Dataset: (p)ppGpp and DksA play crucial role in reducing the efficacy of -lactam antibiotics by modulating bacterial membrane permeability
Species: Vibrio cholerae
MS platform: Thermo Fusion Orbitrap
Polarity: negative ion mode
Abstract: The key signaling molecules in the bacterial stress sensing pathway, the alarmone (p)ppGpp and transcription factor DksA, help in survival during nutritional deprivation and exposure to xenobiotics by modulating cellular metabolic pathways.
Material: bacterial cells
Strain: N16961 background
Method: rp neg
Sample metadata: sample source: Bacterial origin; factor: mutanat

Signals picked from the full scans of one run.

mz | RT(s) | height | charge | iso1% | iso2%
133.0080 | 689 | 9.7e3 | - | - | -
288.9919 | 689 | 9.3e3 | - | - | -
272.9806 | 689 | 8.9e3 | - | - | -
269.0056 | 689 | 7.0e3 | - | - | -
159.0662 | 689 | 6.9e3 | - | - | -
231.0060 | 689 | 6.8e3 | - | - | -
599.0139 | 689 | 6.0e3 | - | - | -
159.0074 | 691 | 1.8e4 | - | - | -
506.2431 | 691 | 1.6e4 | - | - | -
733.5033 | 691 | 1.5e4 | - | - | -
481.2212 | 691 | 1.3e4 | - | - | -
200.9980 | 691 | 1.1e4 | - | - | -
319.0387 | 691 | 8.0e3 | - | - | -
229.1083 | 691 | 7.5e3 | - | - | -
347.0136 | 691 | 7.5e3 | - | - | -
325.0094 | 691 | 7.4e3 | - | - | -
100.9258 | 691 | 7.1e3 | - | - | -
248.9220 | 691 | 6.8e3 | - | - | -
531.0260 | 691 | 6.7e3 | - | - | -
497.0045 | 691 | 6.6e3 | - | - | -
299.9193 | 691 | 6.0e3 | - | - | -
551.2605 | 693 | 3.7e4 | 1 | 26 | -
353.2158 | 693 | 3.6e4 | - | - | -
479.2242 | 693 | 3.0e4 | - | - | -
489.2530 | 693 | 2.7e4 | - | - | -
703.5119 | 693 | 2.1e4 | - | - | -
339.1224 | 693 | 1.7e4 | - | - | -
704.4877 | 693 | 1.6e4 | 1 | 48 | -
775.5413 | 693 | 1.1e4 | - | - | -
339.2713 | 693 | 9.5e3 | - | - | -
208.9843 | 693 | 8.6e3 | - | - | -
856.4655 | 693 | 7.7e3 | - | - | -
117.9248 | 693 | 7.5e3 | - | - | -
391.2258 | 693 | 7.4e3 | - | - | -
722.5073 | 694 | 1.0e4 | - | - | -
543.1623 | 694 | 9.1e3 | - | - | -
183.0116 | 694 | 7.4e3 | - | - | -
700.4927 | 694 | 6.7e3 | - | - | -
92.9955 | 694 | 6.4e3 | - | - | -
618.4778 | 694 | 4.7e3 | - | - | -
475.1750 | 696 | 3.7e4 | - | - | -
127.0011 | 696 | 1.1e4 | - | - | -
425.1812 | 696 | 8.1e3 | - | - | -
481.0122 | 696 | 7.7e3 | - | - | -
186.9988 | 696 | 7.6e3 | - | - | -
188.9980 | 696 | 7.3e3 | - | - | -
673.4821 | 696 | 7.0e3 | - | - | -
127.0147 | 696 | 5.5e3 | - | - | -
759.5186 | 698 | 2.8e4 | - | - | -
128.9496 | 698 | 2.6e4 | - | - | -
440.1509 | 698 | 2.4e4 | - | - | -
245.0017 | 698 | 1.8e4 | - | - | -
340.8687 | 698 | 1.5e4 | - | - | -
368.9996 | 698 | 1.4e4 | - | - | -
337.5436 | 698 | 1.4e4 | - | - | -
796.4365 | 698 | 1.2e4 | - | - | -
262.9923 | 698 | 1.1e4 | - | - | -
236.9993 | 698 | 1.1e4 | - | - | -
744.4828 | 698 | 9.4e3 | - | - | -
401.0057 | 698 | 9.4e3 | - | - | -
227.0113 | 698 | 8.8e3 | - | - | -
365.0041 | 698 | 8.8e3 | - | - | -
734.5067 | 698 | 7.9e3 | - | - | -
659.4664 | 698 | 7.6e3 | - | - | -
137.0355 | 698 | 7.5e3 | - | - | -
117.9362 | 698 | 7.3e3 | - | - | -
723.4574 | 698 | 6.3e3 | - | - | -
804.4648 | 698 | 5.4e3 | - | - | -
303.2001 | 700 | 3.1e4 | - | - | -
114.9339 | 700 | 2.6e4 | - | - | -
117.9189 | 700 | 2.4e4 | - | - | -
98.9390 | 700 | 2.4e4 | - | - | -
253.2174 | 700 | 2.1e4 | - | - | -
133.9234 | 700 | 1.9e4 | - | - | -
367.2312 | 700 | 1.9e4 | - | - | -
382.1456 | 700 | 1.7e4 | - | - | -
162.9987 | 700 | 1.4e4 | - | - | -
855.4625 | 700 | 1.3e4 | - | - | -
94.9948 | 700 | 1.3e4 | - | - | -
342.2090 | 700 | 1.1e4 | - | - | -
335.0138 | 700 | 1.1e4 | - | - | -
315.0074 | 700 | 1.1e4 | - | - | -
367.0199 | 700 | 9.6e3 | - | - | -
146.9873 | 700 | 7.1e3 | - | - | -
563.0150 | 700 | 6.3e3 | - | - | -
339.2780 | 702 | 1.6e4 | - | - | -
453.1805 | 702 | 1.3e4 | - | - | -
254.9899 | 702 | 1.2e4 | - | - | -
91.0138 | 702 | 1.1e4 | - | - | -
476.1784 | 702 | 1.1e4 | - | - | -
399.1557 | 702 | 7.5e3 | - | - | -
469.1579 | 703 | 3.6e4 | 1 | 21 | -
130.9835 | 703 | 3.6e4 | - | - | -
397.1586 | 703 | 2.4e4 | - | - | -
321.2202 | 703 | 1.9e4 | - | - | -
118.9267 | 703 | 1.2e4 | - | - | -
772.4676 | 703 | 1.2e4 | - | - | -
145.9235 | 703 | 1.0e4 | - | - | -
130.9288 | 703 | 9.1e3 | - | - | -
537.1454 | 705 | 1.6e4 | - | - | -
784.5012 | 705 | 9.3e3 | - | - | -
170.9874 | 705 | 9.0e3 | - | - | -
224.9992 | 705 | 8.6e3 | - | - | -
881.4779 | 705 | 8.2e3 | - | - | -
128.9967 | 705 | 7.7e3 | - | - | -
790.4195 | 705 | 7.6e3 | - | - | -
693.4711 | 705 | 6.6e3 | - | - | -
502.9948 | 705 | 4.9e3 | - | - | -
159.9792 | 707 | 2.9e4 | - | - | -
577.2762 | 707 | 2.5e4 | - | - | -
168.9893 | 707 | 2.0e4 | - | - | -
192.9894 | 707 | 1.7e4 | - | - | -
365.1405 | 707 | 1.3e4 | - | - | -
744.5566 | 707 | 1.0e4 | - | - | -
272.9591 | 707 | 9.4e3 | - | - | -
161.9135 | 707 | 6.4e3 | - | - | -
632.4300 | 709 | 2.1e4 | 1 | 36 | -
148.9496 | 709 | 1.9e4 | - | - | -
294.9824 | 709 | 1.6e4 | - | - | -
777.5042 | 709 | 1.5e4 | 1 | 44 | -
849.4453 | 709 | 1.4e4 | - | - | -
912.4538 | 709 | 1.2e4 | - | - | -
875.4607 | 709 | 9.1e3 | - | - | -
851.4868 | 709 | 8.5e3 | - | - | -
828.4887 | 709 | 7.9e3 | - | - | -
844.4664 | 711 | 2.7e4 | 1 | 55 | -
424.9115 | 711 | 2.2e4 | - | - | -
82.9540 | 711 | 2.2e4 | - | - | -
216.9372 | 711 | 1.6e4 | - | - | -
102.9318 | 711 | 1.5e4 | - | - | -
170.8707 | 711 | 1.4e4 | - | - | -
150.9987 | 711 | 1.0e4 | - | - | -
218.9345 | 711 | 8.8e3 | - | - | -
132.9816 | 711 | 7.2e3 | - | - | -
243.8900 | 711 | 6.8e3 | - | - | -
84.9510 | 711 | 6.3e3 | - | - | -
356.9241 | 712 | 3.2e4 | - | - | -
278.9078 | 712 | 1.5e4 | - | - | -
260.9023 | 712 | 1.4e4 | - | - | -
302.8994 | 712 | 1.4e4 | - | - | -
441.1268 | 712 | 1.3e4 | - | - | -
311.9346 | 712 | 1.1e4 | - | - | -
322.8870 | 712 | 1.1e4 | - | - | -
212.9792 | 712 | 1.0e4 | - | - | -
201.8893 | 712 | 9.8e3 | - | - | -
154.8984 | 712 | 9.3e3 | - | - | -
328.8895 | 712 | 8.4e3 | - | - | -
163.8973 | 712 | 8.2e3 | - | - | -
211.9181 | 712 | 7.2e3 | - | - | -
799.4863 | 712 | 7.1e3 | - | - | -
509.1142 | 712 | 5.5e3 | - | - | -
434.8721 | 714 | 3.5e4 | - | - | -
638.8345 | 714 | 3.0e4 | - | - | -
362.8727 | 714 | 2.8e4 | - | - | -
430.8603 | 714 | 2.4e4 | - | - | -
305.9268 | 714 | 2.3e4 | - | - | -
140.8678 | 714 | 1.9e4 | - | - | -
871.4750 | 714 | 1.9e4 | 1 | 54 | -
519.8497 | 714 | 1.8e4 | - | - | -
164.8361 | 714 | 1.7e4 | - | - | -
486.8820 | 714 | 1.7e4 | - | - | -
418.8946 | 714 | 1.5e4 | - | - | -
286.9700 | 714 | 1.5e4 | - | - | -
554.8695 | 714 | 1.5e4 | - | - | -
296.8825 | 714 | 1.5e4 | - | - | -
587.8372 | 714 | 1.4e4 | - | - | -
308.9072 | 714 | 1.4e4 | - | - | -
632.8177 | 714 | 1.3e4 | - | - | -
451.8624 | 714 | 1.2e4 | - | - | -
233.8611 | 714 | 1.2e4 | - | - | -
114.9897 | 714 | 1.2e4 | - | - | -
455.1424 | 714 | 1.2e4 | - | - | -
560.8184 | 714 | 1.1e4 | - | - | -
118.9924 | 714 | 1.1e4 | - | - | -
235.8583 | 714 | 1.0e4 | - | - | -
167.9316 | 714 | 1.0e4 | - | - | -
91.0127 | 714 | 1.0e4 | - | - | -
207.8368 | 714 | 9.7e3 | - | - | -
112.9397 | 714 | 9.5e3 | - | - | -
172.8678 | 714 | 9.2e3 | - | - | -
364.8697 | 714 | 8.4e3 | - | - | -
281.8639 | 714 | 8.0e3 | - | - | -
839.4851 | 714 | 7.9e3 | - | - | -
390.8743 | 714 | 7.0e3 | - | - | -
246.8866 | 714 | 6.7e3 | - | - | -
432.8572 | 714 | 6.4e3 | - | - | -
189.9315 | 714 | 5.8e3 | - | - | -
901.5206 | 714 | 5.3e3 | - | - | -
799.4539 | 716 | 2.3e4 | 1 | 44 | -
498.8479 | 716 | 1.8e4 | - | - | -
184.8579 | 716 | 1.4e4 | - | - | -
410.1621 | 716 | 1.3e4 | - | - | -
396.1465 | 716 | 1.2e4 | - | - | -
205.8397 | 716 | 9.9e3 | - | - | -
700.8053 | 716 | 8.7e3 | - | - | -
279.8668 | 716 | 8.6e3 | - | - | -
387.1146 | 716 | 8.5e3 | - | - | -
119.9074 | 716 | 7.7e3 | - | - | -
195.9533 | 716 | 6.0e3 | - | - | -
181.9174 | 718 | 3.2e4 | - | - | -
182.8589 | 718 | 3.0e4 | - | - | -
218.9824 | 718 | 2.4e4 | - | - | -
187.8609 | 718 | 2.4e4 | - | - | -
328.8808 | 718 | 2.0e4 | - | - | -
249.9050 | 718 | 1.6e4 | - | - | -
330.8776 | 718 | 1.2e4 | - | - | -
146.9009 | 718 | 1.1e4 | - | - | -
318.8519 | 718 | 1.1e4 | - | - | -
246.9366 | 718 | 1.0e4 | - | - | -
373.9141 | 718 | 1.0e4 | - | - | -
320.8489 | 718 | 9.3e3 | - | - | -
319.8896 | 718 | 8.4e3 | - | - | -
441.9018 | 718 | 8.1e3 | - | - | -
205.8840 | 718 | 8.0e3 | - | - | -
696.7934 | 718 | 7.7e3 | - | - | -
354.9574 | 718 | 7.6e3 | - | - | -
332.8765 | 718 | 7.4e3 | - | - | -
114.9385 | 718 | 6.9e3 | - | - | -
284.1742 | 718 | 6.6e3 | - | - | -
146.9874 | 718 | 6.5e3 | - | - | -
388.8363 | 718 | 6.4e3 | - | - | -
500.8446 | 718 | 6.3e3 | - | - | -
469.2843 | 718 | 5.9e3 | - | - | -
457.8793 | 719 | 3.1e4 | - | - | -
199.8492 | 719 | 2.7e4 | - | - | -
873.4907 | 719 | 2.7e4 | 1 | 51 | -
156.9296 | 719 | 2.6e4 | - | - | -
200.9196 | 719 | 2.6e4 | - | - | -
825.4697 | 719 | 2.0e4 | 1 | 40 | -
182.8608 | 719 | 2.0e4 | - | - | -
199.8511 | 719 | 1.9e4 | - | - | -
338.8941 | 719 | 1.8e4 | - | - | -
190.8908 | 719 | 1.8e4 | - | - | -
201.8481 | 719 | 1.7e4 | - | - | -
234.9119 | 719 | 1.7e4 | - | - | -
456.8626 | 719 | 1.6e4 | - | - | -
225.9267 | 719 | 1.5e4 | - | - | -
899.5065 | 719 | 1.4e4 | 1 | 52 | -
110.9428 | 719 | 1.4e4 | - | - | -
797.4384 | 719 | 1.2e4 | - | - | -
92.9278 | 719 | 1.2e4 | - | - | -
492.8990 | 719 | 1.2e4 | - | - | -
628.8059 | 719 | 1.1e4 | - | - | -
322.9170 | 719 | 1.1e4 | - | - | -
324.8689 | 719 | 1.0e4 | - | - | -
396.8682 | 719 | 1.0e4 | - | - | -
290.8736 | 719 | 1.0e4 | - | - | -
183.9145 | 719 | 9.4e3 | - | - | -
813.4689 | 719 | 9.2e3 | - | - | -
515.8377 | 719 | 8.5e3 | - | - | -
474.8693 | 719 | 7.5e3 | - | - | -
386.8395 | 719 | 7.3e3 | - | - | -
586.8209 | 719 | 7.0e3 | - | - | -
192.9497 | 719 | 6.9e3 | - | - | -
514.8216 | 719 | 6.6e3 | - | - | -
422.9449 | 719 | 5.8e3 | - | - | -
368.8898 | 721 | 3.9e4 | - | - | -
576.8640 | 721 | 3.5e4 | - | - | -
525.8668 | 721 | 2.1e4 | - | - | -
188.8939 | 721 | 2.0e4 | - | - | -
317.8925 | 721 | 2.0e4 | - | - | -
524.8500 | 721 | 1.5e4 | - | - | -
593.8543 | 721 | 1.5e4 | - | - | -
566.8352 | 721 | 1.4e4 | - | - | -
706.8222 | 721 | 1.3e4 | - | - | -
144.9039 | 721 | 1.1e4 | - | - | -
655.8250 | 721 | 9.5e3 | - | - | -
320.8866 | 721 | 9.0e3 | - | - | -
447.8504 | 721 | 8.4e3 | - | - | -
622.8569 | 721 | 8.0e3 | - | - | -
541.8403 | 721 | 7.5e3 | - | - | -
358.8611 | 721 | 7.5e3 | - | - | -
192.8896 | 721 | 7.0e3 | - | - | -
398.8652 | 721 | 6.9e3 | - | - | -
258.8785 | 721 | 6.6e3 | - | - | -
583.8255 | 721 | 6.5e3 | - | - | -
121.9439 | 723 | 3.5e4 | - | - | -
614.2736 | 723 | 2.3e4 | - | - | -
545.2291 | 723 | 2.0e4 | 1 | 33 | -
202.9184 | 723 | 1.8e4 | - | - | -
504.8646 | 723 | 1.7e4 | - | - | -
571.2445 | 723 | 1.7e4 | - | - | -
370.8869 | 723 | 1.4e4 | - | - | -
276.9241 | 723 | 1.4e4 | - | - | -
627.2812 | 723 | 1.3e4 | 2 | 73 | -
268.9072 | 723 | 1.1e4 | - | - | -
91.0139 | 723 | 1.0e4 | - | - | -
406.8814 | 723 | 9.8e3 | - | - | -
388.8747 | 723 | 8.5e3 | - | - | -
634.8226 | 723 | 8.4e3 | - | - | -
270.9060 | 723 | 7.9e3 | - | - | -
661.8416 | 723 | 7.8e3 | - | - | -
292.9869 | 723 | 7.0e3 | - | - | -
224.9993 | 723 | 5.8e3 | - | - | -
509.8894 | 723 | 5.3e3 | - | - | -
266.9103 | 725 | 2.0e4 | - | - | -
243.9563 | 725 | 1.9e4 | - | - | -
334.8978 | 725 | 1.9e4 | - | - | -
158.9284 | 725 | 1.7e4 | - | - | -
185.9112 | 725 | 1.5e4 | - | - | -
344.9115 | 725 | 1.3e4 | - | - | -
326.8658 | 725 | 1.1e4 | - | - | -
384.8634 | 725 | 1.0e4 | - | - | -
660.8253 | 725 | 9.3e3 | - | - | -
392.8565 | 725 | 9.3e3 | - | - | -
464.8556 | 725 | 6.8e3 | - | - | -
609.8282 | 725 | 6.5e3 | - | - | -
438.8743 | 725 | 5.7e3 | - | - | -
635.2607 | 725 | 5.5e3 | - | - | -
436.8771 | 727 | 2.3e4 | - | - | -
644.8514 | 727 | 1.7e4 | - | - | -
311.9438 | 727 | 1.3e4 | - | - | -
592.8379 | 727 | 1.3e4 | - | - | -
155.0097 | 727 | 1.2e4 | - | - | -
198.9316 | 727 | 1.1e4 | - | - | -
453.8675 | 727 | 9.9e3 | - | - | -
336.8947 | 727 | 9.6e3 | - | - | -
284.9248 | 727 | 7.8e3 | - | - | -
256.8814 | 727 | 7.7e3 | - | - | -
542.8566 | 727 | 6.4e3 | - | - | -
469.8411 | 727 | 4.6e3 | - | - | -
394.8921 | 728 | 3.1e4 | - | - | -
463.8962 | 728 | 2.5e4 | - | - | -
531.8837 | 728 | 2.0e4 | - | - | -
385.8801 | 728 | 1.7e4 | - | - | -
412.8991 | 728 | 1.5e4 | - | - | -
479.8699 | 728 | 1.2e4 | - | - | -
379.9311 | 728 | 1.1e4 | - | - | -
572.8521 | 728 | 1.1e4 | - | - | -
712.8388 | 728 | 8.6e3 | - | - | -
560.8865 | 728 | 8.3e3 | 3 | 57 | -
328.9038 | 728 | 8.2e3 | - | - | -
352.9123 | 728 | 8.0e3 | - | - | -
216.9220 | 728 | 7.8e3 | - | - | -
387.8769 | 728 | 6.6e3 | - | - | -
248.0802 | 728 | 6.2e3 | - | - | -
313.8807 | 728 | 5.4e3 | - | - | -
147.9700 | 728 | 5.2e3 | - | - | -
386.8616 | 728 | 4.7e3 | - | - | -
306.9193 | 730 | 3.3e4 | - | - | -
402.8852 | 730 | 2.1e4 | - | - | -
530.8674 | 730 | 1.8e4 | - | - | -
411.8822 | 730 | 1.6e4 | - | - | -
614.7755 | 730 | 1.3e4 | - | - | -
442.8941 | 730 | 1.2e4 | - | - | -
599.8712 | 730 | 1.1e4 | - | - | -
404.8821 | 730 | 1.1e4 | - | - | -
452.8512 | 730 | 8.8e3 | - | - | -
394.8532 | 730 | 8.0e3 | - | - | -
281.9248 | 730 | 7.4e3 | - | - | -
339.8835 | 730 | 6.4e3 | - | - | -
360.8580 | 730 | 5.8e3 | - | - | -
473.8530 | 730 | 5.4e3 | - | - | -
196.9470 | 730 | 5.2e3 | - | - | -
455.8642 | 730 | 4.6e3 | - | - | -
514.8935 | 732 | 3.7e4 | - | - | -
294.9536 | 732 | 3.4e4 | - | - | -
157.0117 | 732 | 2.8e4 | - | - | -
332.9222 | 732 | 2.1e4 | - | - | -
260.9164 | 732 | 8.8e3 | - | - | -
521.8548 | 732 | 8.7e3 | - | - | -
419.8755 | 732 | 8.7e3 | - | - | -
396.8912 | 732 | 8.1e3 | - | - | -
296.8905 | 732 | 7.7e3 | - | - | -
364.9387 | 732 | 5.4e3 | - | - | -
187.9344 | 732 | 5.1e3 | - | - | -
364.8780 | 732 | 4.6e3 | - | - | -
470.8729 | 732 | 4.2e3 | - | - | -
146.9439 | 732 | 4.0e3 | - | - | -
462.8799 | 734 | 1.9e4 | - | - | -
598.8548 | 734 | 1.4e4 | - | - | -
547.8575 | 734 | 1.2e4 | - | - | -
520.8386 | 734 | 7.6e3 | - | - | -
480.8863 | 734 | 7.5e3 | - | - | -
239.9876 | 734 | 7.4e3 | - | - | -
254.9058 | 734 | 6.7e3 | - | - | -
506.8618 | 734 | 4.8e3 | - | - | -
396.8520 | 734 | 4.7e3 | - | - | -
238.9318 | 735 | 3.8e4 | - | - | -
362.9410 | 735 | 2.7e4 | - | - | -
174.0020 | 735 | 2.3e4 | - | - | -
582.8810 | 735 | 2.2e4 | - | - | -
374.9067 | 735 | 1.6e4 | - | - | -
400.9095 | 735 | 1.5e4 | - | - | -
468.8969 | 735 | 1.2e4 | - | - | -
615.8449 | 735 | 7.4e3 | - | - | -
588.8261 | 735 | 7.4e3 | - | - | -
322.8933 | 735 | 7.1e3 | - | - | -
458.8686 | 735 | 6.4e3 | - | - | -
145.9496 | 735 | 6.0e3 | - | - | -
589.8424 | 735 | 5.1e3 | - | - | -
130.9575 | 735 | 4.7e3 | - | - | -
496.8601 | 735 | 4.4e3 | - | - | -
131.9799 | 735 | 3.8e3 | - | - | -
162.9398 | 737 | 1.5e4 | - | - | -
349.9122 | 737 | 1.3e4 | - | - | -
146.9828 | 737 | 6.0e3 | - | - | -
428.8726 | 737 | 4.6e3 | - | - | -
524.9305 | 737 | 3.9e3 | - | - | -
159.9862 | 737 | 3.6e3 | - | - | -
